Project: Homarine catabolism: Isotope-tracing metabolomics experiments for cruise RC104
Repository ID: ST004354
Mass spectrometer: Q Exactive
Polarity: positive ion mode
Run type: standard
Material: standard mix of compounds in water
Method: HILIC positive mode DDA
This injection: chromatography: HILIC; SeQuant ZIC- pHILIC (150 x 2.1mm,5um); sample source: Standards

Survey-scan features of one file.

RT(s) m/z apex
1361 344.9552 1.3e4
1361 271.9735 9.6e3
1361 140.0817 9.4e3
1361 269.9739 9.0e3
1361 115.0117 8.9e3
1361 172.1159 8.3e3
1362 285.9885 1.2e4
1362 140.0168 1.0e4
1362 102.0134 8.7e3
1363 146.0811 9.5e3
1363 512.8950 9.0e3
1363 257.1528 8.7e3
1363 203.0065 7.8e3
1365 96.0448 1.3e4
1365 262.0493 1.1e4
1365 253.9521 8.2e3
1366 184.0372 1.1e4
1366 272.1426 9.7e3
1366 259.0204 9.2e3
1366 329.9783 8.8e3
1367 74.5312 1.5e4
1367 102.0553 1.2e4
1367 100.0509 8.1e3
1367 137.1155 7.9e3
1368 319.1142 1.7e4
1368 122.9686 1.3e4
1368 271.9737 1.2e4
1368 102.0289 1.0e4
1368 158.9860 8.2e3
1370 256.9756 9.9e3
1370 194.0775 9.6e3
1370 603.8938 9.5e3
1370 518.8924 8.8e3
1371 124.0969 1.5e4
1371 245.0197 1.4e4
1371 74.0330 1.4e4
1371 280.9986 1.3e4
1371 525.8929 9.2e3
1371 165.0303 9.2e3
1372 97.0846 1.4e4
